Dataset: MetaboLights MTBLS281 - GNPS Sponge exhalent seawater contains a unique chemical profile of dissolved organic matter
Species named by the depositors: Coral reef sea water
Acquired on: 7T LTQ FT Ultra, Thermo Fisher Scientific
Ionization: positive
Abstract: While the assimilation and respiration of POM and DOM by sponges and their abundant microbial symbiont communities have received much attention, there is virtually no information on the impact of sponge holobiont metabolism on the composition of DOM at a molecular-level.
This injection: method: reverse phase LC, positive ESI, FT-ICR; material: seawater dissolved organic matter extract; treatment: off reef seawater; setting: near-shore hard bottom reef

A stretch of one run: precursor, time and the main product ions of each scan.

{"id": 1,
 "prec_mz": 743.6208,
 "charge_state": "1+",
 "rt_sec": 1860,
 "peakList": [[383.165, 24], [409.371, 23], [423.109, 27], [503.217, 26], [535.676, 24], [583.361, 27], [616.196, 24], [670.589, 32], [683.367, 44], [685.467, 35], [697.504, 38], [707.524, 72], [724.840, 24], [725.485, 100]]}

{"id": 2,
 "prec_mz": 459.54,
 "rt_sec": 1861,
 "peakList": [[313.225, 13], [387.186, 13], [399.231, 12], [399.998, 16], [413.137, 32], [415.182, 26], [416.311, 26], [417.179, 14], [423.289, 15], [431.197, 23], [432.142, 39], [441.167, 100], [442.260, 93], [451.196, 14]]}

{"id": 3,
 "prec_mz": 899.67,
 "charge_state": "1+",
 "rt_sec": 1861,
 "peakList": [[404.089, 26], [456.397, 36], [463.088, 27], [525.497, 25], [643.651, 45], [656.730, 25], [737.331, 27], [742.574, 27], [763.502, 27], [764.223, 31], [799.763, 100], [821.557, 32], [857.042, 30], [881.622, 26]]}

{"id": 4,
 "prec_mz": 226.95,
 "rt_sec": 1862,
 "peakList": [[158.867, 100], [184.113, 12], [198.207, 8], [199.151, 6], [208.186, 16], [209.121, 18], [209.984, 4]]}

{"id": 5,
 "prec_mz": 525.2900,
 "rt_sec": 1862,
 "peakList": [[397.388, 24], [409.040, 24], [437.522, 32], [456.935, 38], [465.177, 22], [479.119, 33], [480.136, 23], [481.356, 71], [489.082, 22], [493.281, 22], [495.397, 29], [497.360, 29], [507.237, 100], [508.257, 78]]}

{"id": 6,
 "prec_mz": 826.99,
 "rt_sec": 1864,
 "peakList": [[366.291, 25], [369.357, 47], [410.064, 38], [451.126, 32], [546.109, 31], [623.062, 24], [746.870, 32], [754.400, 42], [765.562, 24], [768.475, 34], [780.747, 45], [782.463, 100], [790.096, 60], [808.405, 41]]}

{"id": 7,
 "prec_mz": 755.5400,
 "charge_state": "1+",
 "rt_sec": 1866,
 "peakList": [[363.203, 6], [372.889, 10], [390.420, 6], [417.174, 7], [436.142, 7], [542.490, 7], [571.528, 9], [572.374, 20], [652.682, 7], [695.254, 24], [695.845, 9], [696.369, 100], [709.089, 9], [723.524, 9]]}

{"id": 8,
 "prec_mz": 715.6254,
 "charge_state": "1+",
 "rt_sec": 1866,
 "peakList": [[284.213, 42], [358.121, 100], [417.091, 42], [553.060, 55], [570.417, 40], [613.320, 48], [658.431, 51], [665.758, 67], [669.833, 51], [672.492, 44], [673.397, 53], [688.377, 47], [698.633, 57], [699.381, 79]]}

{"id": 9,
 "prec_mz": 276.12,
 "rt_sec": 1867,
 "peakList": [[190.084, 23], [203.193, 16], [204.178, 19], [216.090, 24], [217.074, 24], [218.129, 20], [230.071, 26], [232.066, 21], [233.046, 16], [234.169, 26], [248.104, 17], [257.206, 17], [258.129, 100], [259.097, 22]]}

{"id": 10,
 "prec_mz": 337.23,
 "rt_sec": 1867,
 "peakList": [[278.032, 30], [278.948, 30], [291.093, 21], [292.039, 17], [293.125, 33], [294.218, 18], [295.034, 23], [301.209, 22], [307.217, 18], [309.224, 52], [310.173, 22], [318.367, 19], [319.163, 99], [320.199, 100]]}

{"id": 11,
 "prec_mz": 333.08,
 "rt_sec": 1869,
 "peakList": [[274.126, 24], [275.181, 16], [276.080, 15], [286.165, 23], [287.059, 19], [288.162, 35], [289.115, 26], [290.156, 16], [291.107, 14], [296.206, 21], [305.140, 52], [314.204, 80], [315.095, 100], [316.267, 21]]}

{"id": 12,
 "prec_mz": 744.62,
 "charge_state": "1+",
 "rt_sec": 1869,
 "peakList": [[348.204, 29], [365.078, 23], [489.195, 29], [494.243, 32], [614.416, 24], [616.310, 37], [626.626, 27], [630.555, 36], [671.414, 27], [684.392, 51], [697.858, 46], [726.376, 57], [727.305, 100], [728.317, 28]]}

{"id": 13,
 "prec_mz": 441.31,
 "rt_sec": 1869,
 "peakList": [[226.812, 20], [369.178, 27], [370.366, 30], [373.089, 26], [380.241, 21], [382.258, 30], [383.256, 17], [395.158, 74], [396.079, 25], [398.060, 51], [413.195, 34], [414.350, 25], [423.188, 100], [424.253, 85]]}

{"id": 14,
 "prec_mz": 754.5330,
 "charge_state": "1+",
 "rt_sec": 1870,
 "peakList": [[571.569, 13], [634.597, 7], [695.342, 100], [708.759, 4], [736.508, 6], [737.312, 7]]}

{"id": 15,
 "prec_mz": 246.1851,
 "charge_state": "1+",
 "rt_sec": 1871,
 "peakList": [[186.095, 19], [187.063, 17], [188.228, 16], [190.016, 23], [201.105, 17], [202.003, 23], [202.976, 18], [204.173, 41], [215.119, 19], [217.085, 15], [218.053, 34], [228.038, 100], [228.899, 18], [231.044, 20]]}

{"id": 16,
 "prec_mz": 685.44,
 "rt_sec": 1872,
 "peakList": [[231.124, 35], [467.146, 40], [557.325, 100], [568.190, 75], [585.506, 47], [616.827, 54], [617.393, 80], [638.457, 54], [639.347, 78], [640.187, 55], [641.433, 59], [657.093, 60], [658.379, 45], [667.331, 95]]}

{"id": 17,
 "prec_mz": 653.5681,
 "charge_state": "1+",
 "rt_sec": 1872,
 "peakList": [[401.483, 29], [451.100, 73], [478.075, 52], [483.109, 34], [491.218, 33], [493.285, 34], [568.243, 31], [578.649, 33], [590.744, 39], [595.381, 35], [607.084, 93], [610.523, 32], [635.202, 96], [636.400, 100]]}

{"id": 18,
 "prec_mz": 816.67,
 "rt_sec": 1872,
 "peakList": [[471.064, 10], [535.571, 10], [550.045, 14], [562.305, 10], [644.378, 12], [654.017, 17], [758.141, 100], [772.317, 10], [774.250, 23], [778.168, 23], [794.914, 35], [798.328, 14], [799.299, 11], [800.774, 18]]}

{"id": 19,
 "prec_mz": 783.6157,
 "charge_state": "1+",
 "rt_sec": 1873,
 "peakList": [[363.084, 21], [369.210, 23], [393.096, 28], [402.963, 23], [424.302, 34], [438.013, 35], [441.978, 22], [442.878, 26], [445.080, 45], [496.269, 36], [646.945, 45], [681.336, 23], [748.331, 23], [765.485, 100]]}

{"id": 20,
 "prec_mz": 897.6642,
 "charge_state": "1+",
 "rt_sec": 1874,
 "peakList": [[416.234, 1], [440.085, 1], [482.283, 1], [575.058, 1], [625.073, 1], [633.326, 2], [679.399, 1], [704.949, 1], [737.280, 1], [739.233, 1], [814.819, 1], [850.840, 1], [879.144, 1], [897.661, 100]]}

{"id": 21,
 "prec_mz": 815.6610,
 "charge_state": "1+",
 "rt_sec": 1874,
 "peakList": [[394.850, 14], [410.740, 18], [453.237, 24], [455.130, 21], [476.977, 19], [495.401, 15], [505.265, 18], [557.201, 13], [697.058, 13], [711.101, 23], [725.492, 15], [729.463, 34], [757.338, 100], [773.372, 62]]}

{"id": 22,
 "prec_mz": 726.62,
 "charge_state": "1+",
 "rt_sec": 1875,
 "peakList": [[292.254, 35], [431.004, 100], [432.069, 53], [445.424, 37], [449.360, 30], [524.098, 37], [552.085, 30], [590.188, 64], [604.663, 28], [653.356, 32], [658.088, 39], [659.447, 36], [680.758, 47], [708.318, 48]]}

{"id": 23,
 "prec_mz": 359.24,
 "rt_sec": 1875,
 "peakList": [[287.349, 9], [298.109, 10], [299.088, 15], [300.145, 12], [313.217, 20], [314.158, 17], [315.082, 24], [316.010, 17], [318.136, 17], [327.231, 11], [332.176, 19], [340.218, 10], [341.184, 100], [341.983, 59]]}

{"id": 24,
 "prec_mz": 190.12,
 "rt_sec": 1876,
 "peakList": [[120.008, 19], [121.037, 18], [134.130, 45], [135.147, 8], [146.179, 20], [147.126, 10], [148.041, 50], [149.021, 90], [150.011, 20], [162.057, 38], [163.077, 13], [172.064, 60], [173.039, 100], [174.954, 25]]}

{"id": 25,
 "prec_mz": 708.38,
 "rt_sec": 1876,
 "peakList": [[373.251, 8], [478.468, 7], [507.553, 14], [547.426, 8], [548.540, 8], [549.199, 7], [580.330, 7], [639.948, 18], [644.420, 13], [662.172, 18], [663.290, 100], [680.454, 15], [689.602, 8], [690.676, 10]]}

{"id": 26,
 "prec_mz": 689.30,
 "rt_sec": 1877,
 "peakList": [[471.155, 27], [541.456, 25], [587.440, 21], [592.531, 27], [609.477, 29], [626.011, 22], [629.319, 27], [643.019, 32], [644.239, 100], [645.376, 45], [653.166, 50], [660.189, 26], [670.383, 53], [671.323, 86]]}

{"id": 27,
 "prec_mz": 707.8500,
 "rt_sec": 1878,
 "peakList": [[241.017, 31], [372.303, 23], [388.292, 41], [467.237, 26], [579.140, 41], [579.884, 27], [581.356, 23], [587.371, 96], [588.428, 60], [622.260, 30], [663.323, 35], [664.323, 35], [680.328, 26], [689.313, 100]]}

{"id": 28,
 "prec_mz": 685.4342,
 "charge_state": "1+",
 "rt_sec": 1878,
 "peakList": [[362.217, 26], [409.894, 22], [449.388, 27], [481.972, 54], [519.070, 21], [529.322, 25], [542.405, 26], [551.160, 31], [600.372, 23], [641.267, 22], [642.235, 25], [667.536, 76], [668.449, 100], [669.383, 21]]}

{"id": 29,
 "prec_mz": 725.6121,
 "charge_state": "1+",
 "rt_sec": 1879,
 "peakList": [[347.055, 29], [430.651, 37], [431.258, 100], [449.095, 43], [473.225, 22], [504.054, 17], [588.836, 23], [623.256, 18], [665.664, 17], [667.803, 20], [679.297, 29], [679.860, 17], [705.400, 24], [707.355, 88]]}

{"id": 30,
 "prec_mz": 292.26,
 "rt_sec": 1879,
 "peakList": [[219.127, 100], [247.138, 4], [249.236, 5], [264.096, 5], [265.132, 5], [274.109, 21], [275.079, 12]]}

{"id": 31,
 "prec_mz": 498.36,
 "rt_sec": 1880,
 "peakList": [[315.106, 8], [370.362, 9], [396.970, 9], [438.405, 100], [452.136, 16], [454.356, 26], [455.275, 12], [455.975, 9], [462.186, 20], [466.285, 18], [471.047, 11], [480.274, 72], [481.211, 35], [482.098, 12]]}

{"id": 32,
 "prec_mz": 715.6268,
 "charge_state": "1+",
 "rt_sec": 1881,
 "peakList": [[372.313, 30], [484.198, 28], [553.228, 22], [559.300, 24], [570.687, 23], [595.471, 46], [625.562, 21], [643.452, 29], [647.327, 33], [657.557, 36], [670.508, 21], [679.451, 28], [697.434, 100], [698.507, 30]]}

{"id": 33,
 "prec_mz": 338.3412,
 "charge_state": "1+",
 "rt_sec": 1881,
 "peakList": [[149.076, 5], [163.043, 7], [240.289, 7], [268.334, 5], [279.126, 6], [282.206, 7], [292.222, 7], [294.145, 7], [295.131, 8], [296.314, 7], [303.249, 50], [310.158, 7], [320.136, 37], [321.245, 100]]}

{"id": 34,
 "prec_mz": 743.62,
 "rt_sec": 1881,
 "peakList": [[315.136, 36], [323.920, 52], [369.041, 61], [390.997, 35], [413.317, 51], [421.491, 39], [431.075, 43], [681.589, 41], [699.073, 35], [700.407, 59], [707.199, 56], [715.500, 70], [725.006, 100], [725.537, 73]]}

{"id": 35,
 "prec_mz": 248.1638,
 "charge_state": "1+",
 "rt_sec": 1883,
 "peakList": [[135.860, 12], [160.129, 12], [163.021, 10], [188.152, 13], [192.175, 10], [202.072, 18], [203.217, 17], [204.137, 22], [205.209, 33], [206.110, 38], [207.096, 11], [220.222, 12], [230.131, 100], [231.066, 46]]}

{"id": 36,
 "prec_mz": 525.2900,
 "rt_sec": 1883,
 "peakList": [[410.306, 11], [428.702, 16], [430.289, 12], [453.470, 21], [457.117, 22], [465.214, 11], [467.111, 15], [479.230, 15], [481.326, 72], [482.207, 18], [498.156, 13], [506.185, 21], [507.233, 100], [508.111, 28]]}

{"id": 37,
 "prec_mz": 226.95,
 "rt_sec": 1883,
 "peakList": [[90.898, 9], [158.857, 100], [184.094, 5], [185.151, 5], [198.171, 10], [199.061, 9], [208.049, 19], [209.117, 10]]}

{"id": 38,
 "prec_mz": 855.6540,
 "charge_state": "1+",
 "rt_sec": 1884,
 "peakList": [[423.401, 49], [455.380, 68], [496.944, 51], [551.392, 45], [555.537, 56], [599.489, 44], [679.407, 48], [731.722, 52], [771.392, 43], [787.148, 52], [808.918, 71], [811.308, 64], [837.616, 62], [838.168, 100]]}

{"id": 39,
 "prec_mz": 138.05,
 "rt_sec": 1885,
 "peakList": [[55.926, 15], [69.032, 9], [70.034, 26], [81.955, 6], [82.955, 7], [92.926, 30], [94.941, 12], [95.894, 57], [96.873, 100], [108.960, 5], [110.097, 87], [110.886, 45], [121.047, 73], [129.095, 11]]}

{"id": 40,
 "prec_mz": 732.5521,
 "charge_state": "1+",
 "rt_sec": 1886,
 "peakList": [[384.239, 44], [402.364, 30], [476.138, 28], [490.794, 32], [495.308, 33], [515.138, 55], [526.525, 40], [550.648, 30], [591.169, 29], [663.731, 49], [670.394, 33], [685.902, 100], [714.498, 65], [716.878, 32]]}

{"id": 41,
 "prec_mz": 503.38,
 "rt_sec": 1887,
 "peakList": [[193.042, 23], [206.922, 19], [375.168, 21], [435.112, 31], [441.372, 22], [444.285, 20], [457.013, 26], [458.244, 25], [459.234, 51], [468.164, 19], [476.281, 19], [485.188, 100], [486.235, 75], [487.341, 100]]}

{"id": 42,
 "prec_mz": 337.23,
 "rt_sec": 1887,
 "peakList": [[251.892, 14], [278.191, 10], [281.027, 11], [291.264, 12], [292.204, 15], [293.195, 17], [294.229, 16], [295.060, 10], [296.291, 20], [309.157, 19], [310.113, 35], [319.181, 100], [320.208, 34], [322.150, 10]]}

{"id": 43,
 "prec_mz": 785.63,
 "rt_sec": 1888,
 "peakList": [[319.299, 34], [321.953, 34], [397.323, 30], [447.244, 33], [450.109, 25], [481.527, 41], [515.270, 57], [535.424, 25], [573.302, 25], [683.361, 100], [717.049, 24], [727.408, 62], [743.455, 87], [767.235, 84]]}

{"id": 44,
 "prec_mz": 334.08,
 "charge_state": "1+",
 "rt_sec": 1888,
 "peakList": [[220.198, 11], [234.223, 11], [248.061, 8], [274.192, 31], [288.239, 33], [289.315, 13], [290.292, 17], [291.213, 18], [298.290, 16], [305.192, 16], [306.370, 22], [315.158, 55], [316.168, 100], [317.240, 21]]}

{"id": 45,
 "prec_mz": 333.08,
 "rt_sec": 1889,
 "peakList": [[162.151, 12], [246.277, 16], [271.083, 21], [273.144, 17], [274.125, 24], [287.055, 24], [288.202, 22], [289.138, 24], [291.206, 14], [304.206, 18], [305.101, 26], [314.164, 78], [315.129, 100], [316.173, 22]]}

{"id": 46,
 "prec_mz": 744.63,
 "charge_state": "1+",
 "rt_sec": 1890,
 "peakList": [[356.300, 37], [415.176, 21], [507.040, 23], [509.582, 22], [595.227, 28], [675.985, 25], [682.095, 23], [687.155, 22], [688.887, 23], [697.985, 39], [699.504, 22], [701.658, 29], [726.196, 100], [727.133, 62]]}

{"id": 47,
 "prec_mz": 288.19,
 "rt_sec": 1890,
 "peakList": [[214.037, 16], [216.159, 15], [228.041, 31], [230.076, 24], [242.175, 27], [243.251, 19], [244.059, 27], [245.216, 18], [246.095, 19], [256.059, 19], [260.095, 53], [270.066, 100], [271.079, 50], [273.109, 14]]}

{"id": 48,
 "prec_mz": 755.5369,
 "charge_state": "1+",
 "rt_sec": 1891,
 "peakList": [[312.993, 12], [441.158, 7], [442.237, 8], [508.407, 8], [572.280, 18], [670.359, 9], [686.837, 7], [695.409, 32], [696.352, 100], [697.094, 8], [709.242, 6], [711.625, 14], [719.228, 6], [737.335, 20]]}

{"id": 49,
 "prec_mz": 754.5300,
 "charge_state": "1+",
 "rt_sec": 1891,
 "peakList": [[222.947, 4], [324.389, 4], [571.567, 27], [626.580, 5], [686.402, 8], [695.360, 100], [707.792, 4], [710.474, 8], [737.547, 9]]}

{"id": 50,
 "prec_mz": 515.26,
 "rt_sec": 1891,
 "peakList": [[272.990, 18], [356.230, 19], [378.997, 31], [395.469, 88], [427.329, 24], [435.239, 95], [446.747, 78], [454.264, 19], [455.150, 29], [456.041, 31], [473.292, 18], [487.240, 19], [497.431, 100], [498.328, 49]]}

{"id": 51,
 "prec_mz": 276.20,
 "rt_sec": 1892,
 "peakList": [[190.151, 15], [202.210, 11], [216.153, 26], [217.142, 13], [218.234, 22], [220.226, 10], [230.122, 18], [232.173, 23], [233.089, 13], [234.085, 17], [247.071, 9], [248.045, 31], [258.103, 100], [259.104, 10]]}

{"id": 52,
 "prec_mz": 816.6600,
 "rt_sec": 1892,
 "peakList": [[384.281, 14], [500.488, 14], [515.497, 22], [596.473, 15], [626.408, 24], [628.237, 12], [644.199, 45], [670.325, 16], [730.902, 18], [748.178, 25], [758.335, 100], [774.175, 18], [774.699, 42], [775.379, 15]]}

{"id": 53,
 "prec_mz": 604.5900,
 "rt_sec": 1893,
 "peakList": [[431.114, 57], [435.320, 86], [455.259, 51], [477.337, 70], [536.204, 54], [537.002, 51], [546.077, 58], [547.165, 59], [559.000, 72], [560.295, 54], [561.183, 84], [576.233, 68], [586.107, 100], [587.524, 67]]}

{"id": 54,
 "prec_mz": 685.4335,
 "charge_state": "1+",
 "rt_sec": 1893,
 "peakList": [[521.049, 14], [557.419, 14], [569.049, 20], [583.541, 13], [601.215, 20], [617.323, 18], [623.270, 15], [627.349, 32], [638.820, 29], [640.284, 14], [645.310, 16], [666.765, 55], [667.374, 41], [685.441, 100]]}

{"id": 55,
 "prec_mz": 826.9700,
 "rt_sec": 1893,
 "peakList": [[434.404, 34], [446.130, 46], [448.512, 27], [459.230, 28], [539.418, 27], [625.587, 27], [642.952, 40], [666.399, 51], [699.314, 27], [724.725, 57], [758.934, 100], [782.813, 84], [809.241, 86], [809.989, 37]]}

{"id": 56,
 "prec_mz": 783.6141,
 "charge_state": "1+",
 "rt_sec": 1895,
 "peakList": [[367.078, 30], [381.061, 25], [439.108, 34], [476.258, 26], [497.316, 28], [666.785, 32], [679.434, 37], [692.371, 33], [715.210, 54], [725.373, 32], [736.851, 62], [747.114, 28], [760.258, 43], [765.532, 100]]}

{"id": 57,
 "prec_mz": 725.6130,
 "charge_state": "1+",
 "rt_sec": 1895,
 "peakList": [[278.282, 24], [340.130, 33], [392.182, 27], [402.284, 28], [431.233, 70], [432.098, 84], [490.206, 23], [630.391, 22], [658.660, 27], [680.711, 33], [682.364, 34], [683.575, 35], [684.241, 43], [708.319, 100]]}

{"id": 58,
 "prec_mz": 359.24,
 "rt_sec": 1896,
 "peakList": [[200.243, 12], [288.153, 13], [299.283, 15], [300.128, 18], [313.152, 21], [314.170, 23], [315.156, 21], [316.085, 30], [327.234, 14], [331.342, 27], [332.120, 12], [340.322, 23], [341.242, 100], [342.285, 82]]}

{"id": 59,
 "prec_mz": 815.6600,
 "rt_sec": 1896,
 "peakList": [[271.171, 31], [299.344, 25], [391.254, 31], [408.087, 31], [471.254, 27], [656.390, 32], [711.440, 56], [755.262, 59], [757.441, 100], [769.339, 25], [773.382, 43], [774.602, 29], [797.078, 60], [799.067, 27]]}

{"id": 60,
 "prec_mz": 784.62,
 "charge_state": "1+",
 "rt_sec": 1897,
 "peakList": [[336.219, 21], [357.116, 39], [398.154, 35], [436.436, 19], [447.219, 20], [467.149, 37], [479.226, 19], [498.426, 25], [594.195, 23], [641.344, 24], [668.537, 59], [738.102, 30], [741.859, 25], [766.554, 100]]}

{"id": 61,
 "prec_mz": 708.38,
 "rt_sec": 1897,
 "peakList": [[365.204, 11], [451.996, 18], [461.948, 13], [486.992, 16], [561.442, 15], [588.449, 21], [610.125, 13], [647.396, 22], [663.294, 100], [663.828, 33], [667.317, 14], [680.487, 13], [690.287, 43], [691.343, 11]]}

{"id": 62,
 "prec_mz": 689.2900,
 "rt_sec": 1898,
 "peakList": [[358.357, 45], [454.411, 33], [460.247, 31], [560.286, 36], [561.720, 36], [595.257, 29], [620.586, 45], [628.334, 59], [642.782, 100], [643.374, 30], [645.665, 31], [652.884, 42], [670.318, 76], [671.787, 32]]}

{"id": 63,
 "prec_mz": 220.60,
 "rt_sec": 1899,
 "peakList": [[161.031, 21], [162.047, 20], [164.086, 16], [175.973, 32], [177.012, 23], [178.002, 61], [179.045, 29], [191.089, 15], [191.904, 22], [193.190, 20], [202.103, 100], [203.061, 92], [204.095, 77], [205.096, 23]]}

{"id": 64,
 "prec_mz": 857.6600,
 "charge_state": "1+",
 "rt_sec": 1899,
 "peakList": [[462.373, 33], [495.431, 41], [569.341, 72], [621.622, 80], [725.395, 56], [741.315, 47], [788.443, 52], [789.302, 34], [810.952, 100], [813.318, 75], [815.302, 66], [820.850, 33], [821.658, 45], [837.198, 58]]}

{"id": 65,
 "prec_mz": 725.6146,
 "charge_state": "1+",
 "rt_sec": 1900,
 "peakList": [[431.088, 100], [445.347, 8], [449.347, 6], [471.933, 7], [502.959, 4], [589.227, 7], [641.144, 10], [657.256, 5], [665.528, 4], [679.230, 15], [681.452, 8], [693.570, 6], [701.200, 6], [707.408, 5]]}

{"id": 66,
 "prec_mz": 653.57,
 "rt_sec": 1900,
 "peakList": [[289.305, 33], [383.237, 44], [397.230, 32], [437.334, 52], [485.247, 33], [525.193, 38], [561.187, 33], [572.442, 31], [593.278, 42], [595.521, 42], [606.652, 35], [621.247, 42], [635.277, 57], [636.125, 100]]}

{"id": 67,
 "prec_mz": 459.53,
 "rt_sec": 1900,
 "peakList": [[387.249, 17], [391.006, 30], [401.279, 19], [413.192, 17], [414.140, 29], [415.184, 72], [416.342, 20], [421.313, 14], [423.240, 26], [424.211, 22], [431.287, 21], [432.345, 24], [441.201, 79], [442.258, 100]]}

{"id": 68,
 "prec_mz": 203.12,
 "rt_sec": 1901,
 "peakList": [[111.038, 8], [131.139, 10], [134.996, 17], [144.088, 10], [159.105, 28], [160.018, 22], [161.058, 37], [162.064, 66], [174.038, 50], [174.933, 100], [176.153, 20], [185.163, 16], [186.065, 83], [188.201, 62]]}

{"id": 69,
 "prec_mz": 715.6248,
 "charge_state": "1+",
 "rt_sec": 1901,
 "peakList": [[433.909, 26], [443.254, 37], [499.088, 26], [507.556, 26], [569.312, 45], [588.353, 38], [595.536, 65], [613.256, 55], [617.250, 27], [627.221, 31], [648.158, 26], [657.328, 62], [671.736, 75], [697.555, 100]]}

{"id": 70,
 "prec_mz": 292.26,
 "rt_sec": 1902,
 "peakList": [[219.189, 100], [246.139, 7], [248.157, 6], [264.059, 7], [265.109, 4], [274.086, 26], [275.106, 7]]}

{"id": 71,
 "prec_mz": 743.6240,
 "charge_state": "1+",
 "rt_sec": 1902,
 "peakList": [[235.044, 26], [302.215, 35], [435.467, 19], [492.231, 19], [540.289, 36], [591.290, 32], [630.828, 34], [656.986, 25], [663.312, 47], [686.366, 32], [699.364, 41], [700.289, 20], [725.252, 100], [726.229, 53]]}

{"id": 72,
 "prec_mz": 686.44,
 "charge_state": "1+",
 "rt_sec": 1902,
 "peakList": [[332.408, 40], [440.792, 42], [489.236, 38], [510.060, 55], [533.410, 41], [598.353, 39], [601.235, 74], [611.326, 37], [617.750, 55], [627.513, 40], [628.269, 35], [642.342, 98], [668.456, 68], [669.254, 100]]}

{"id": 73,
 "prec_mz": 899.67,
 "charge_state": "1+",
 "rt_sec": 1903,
 "peakList": [[375.150, 64], [444.351, 42], [487.271, 56], [489.032, 84], [535.494, 39], [587.193, 36], [667.077, 67], [674.146, 39], [712.387, 39], [735.396, 43], [762.926, 39], [831.475, 100], [835.984, 41], [855.289, 70]]}

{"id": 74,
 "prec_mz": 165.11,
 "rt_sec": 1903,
 "peakList": [[82.933, 27], [95.071, 4], [122.119, 11], [123.101, 17], [123.928, 91], [124.834, 7], [147.071, 17], [147.943, 100], [149.195, 5]]}

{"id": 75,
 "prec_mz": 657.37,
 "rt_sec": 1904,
 "peakList": [[337.319, 3], [348.941, 3], [520.518, 5], [530.236, 3], [568.948, 3], [588.910, 4], [595.284, 3], [610.643, 6], [613.396, 6], [621.317, 6], [629.076, 3], [638.829, 6], [639.364, 5], [657.364, 100]]}

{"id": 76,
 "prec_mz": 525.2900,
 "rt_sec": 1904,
 "peakList": [[361.127, 14], [379.215, 13], [389.245, 14], [425.336, 16], [456.845, 21], [463.269, 33], [464.343, 18], [479.066, 22], [481.273, 38], [489.272, 13], [493.082, 18], [506.295, 33], [507.142, 100], [508.192, 26]]}

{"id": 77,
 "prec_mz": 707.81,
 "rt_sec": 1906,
 "peakList": [[317.044, 30], [341.084, 49], [462.564, 37], [465.130, 38], [520.348, 34], [551.364, 38], [563.514, 27], [587.396, 100], [588.486, 100], [595.244, 28], [639.783, 36], [663.309, 81], [689.401, 38], [690.105, 65]]}

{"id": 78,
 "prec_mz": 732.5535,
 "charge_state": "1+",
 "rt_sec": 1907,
 "peakList": [[333.051, 34], [383.187, 37], [429.201, 49], [476.383, 47], [491.569, 51], [520.961, 57], [582.522, 56], [587.022, 56], [651.032, 43], [672.769, 41], [686.623, 36], [688.221, 100], [714.284, 84], [715.066, 77]]}

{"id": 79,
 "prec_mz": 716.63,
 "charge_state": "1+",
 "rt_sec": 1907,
 "peakList": [[397.044, 79], [441.304, 54], [518.922, 66], [521.291, 37], [571.065, 33], [573.188, 39], [589.240, 100], [613.323, 50], [639.574, 51], [659.558, 70], [673.233, 58], [685.254, 40], [689.281, 53], [699.203, 46]]}

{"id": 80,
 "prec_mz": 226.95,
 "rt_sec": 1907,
 "peakList": [[90.894, 7], [158.882, 100], [181.058, 4], [184.153, 5], [198.109, 5], [198.980, 4], [208.001, 9], [209.250, 12]]}

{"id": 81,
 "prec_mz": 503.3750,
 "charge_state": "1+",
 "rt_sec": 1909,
 "peakList": [[192.894, 22], [281.189, 15], [363.381, 11], [380.206, 12], [415.864, 13], [421.295, 11], [435.021, 11], [443.238, 15], [457.237, 31], [459.316, 41], [460.296, 25], [485.230, 72], [486.179, 42], [487.272, 100]]}

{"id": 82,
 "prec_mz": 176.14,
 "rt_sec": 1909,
 "peakList": [[107.979, 100], [109.080, 18], [120.026, 50], [133.058, 14], [133.990, 32], [135.040, 77], [135.993, 24], [146.176, 19], [147.086, 14], [148.051, 37], [158.150, 22], [159.052, 47], [161.160, 26], [161.911, 16]]}

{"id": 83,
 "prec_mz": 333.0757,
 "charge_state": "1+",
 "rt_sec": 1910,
 "peakList": [[216.985, 16], [271.239, 14], [272.261, 15], [273.286, 18], [274.214, 16], [287.070, 22], [288.196, 19], [289.088, 28], [290.249, 10], [304.114, 12], [305.179, 37], [314.251, 59], [315.148, 100], [315.998, 19]]}

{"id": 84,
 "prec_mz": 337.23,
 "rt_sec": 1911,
 "peakList": [[225.021, 9], [267.285, 12], [276.196, 18], [278.114, 16], [278.890, 23], [281.303, 15], [291.319, 19], [292.201, 19], [293.199, 19], [294.324, 14], [295.115, 18], [309.060, 32], [319.139, 100], [320.132, 44]]}

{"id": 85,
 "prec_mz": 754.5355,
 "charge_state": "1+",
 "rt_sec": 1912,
 "peakList": [[400.831, 6], [476.458, 5], [493.216, 5], [569.103, 5], [571.437, 16], [694.344, 4], [695.287, 100], [695.925, 5], [737.364, 7]]}

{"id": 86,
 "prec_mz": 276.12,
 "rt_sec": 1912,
 "peakList": [[190.027, 14], [205.091, 14], [216.117, 20], [216.979, 18], [218.146, 16], [230.181, 26], [231.149, 16], [232.044, 32], [234.139, 15], [247.170, 17], [248.204, 27], [257.145, 14], [258.084, 100], [259.168, 22]]}

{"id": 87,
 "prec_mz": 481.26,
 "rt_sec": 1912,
 "peakList": [[326.256, 19], [383.936, 15], [395.194, 18], [413.065, 53], [421.266, 18], [423.311, 18], [435.093, 37], [436.466, 32], [437.189, 42], [438.108, 19], [453.196, 17], [462.249, 42], [463.293, 100], [464.204, 55]]}

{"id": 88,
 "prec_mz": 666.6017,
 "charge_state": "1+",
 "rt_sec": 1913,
 "peakList": [[354.241, 19], [459.202, 18], [506.241, 18], [539.516, 26], [579.452, 22], [602.236, 28], [607.016, 19], [607.563, 24], [612.330, 20], [622.233, 40], [623.503, 48], [637.366, 20], [648.377, 100], [649.264, 80]]}

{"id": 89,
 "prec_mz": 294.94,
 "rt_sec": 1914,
 "peakList": [[224.136, 11], [226.839, 100], [235.077, 17], [236.077, 11], [248.167, 13], [249.110, 15], [250.029, 12], [251.154, 13], [252.203, 16], [266.209, 12], [267.097, 13], [276.233, 66], [277.099, 69], [277.976, 16]]}

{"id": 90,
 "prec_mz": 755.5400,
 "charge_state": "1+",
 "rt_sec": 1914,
 "peakList": [[395.190, 5], [402.377, 4], [499.335, 4], [507.362, 4], [572.327, 6], [628.246, 6], [694.902, 8], [695.546, 24], [696.412, 100], [710.297, 5], [711.160, 5], [737.245, 19]]}

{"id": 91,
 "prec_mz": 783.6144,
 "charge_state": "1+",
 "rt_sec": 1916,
 "peakList": [[275.286, 21], [417.232, 21], [451.102, 25], [598.416, 24], [652.731, 20], [665.587, 19], [666.464, 29], [714.799, 24], [715.732, 48], [721.440, 26], [723.597, 22], [729.957, 20], [737.194, 20], [765.558, 100]]}
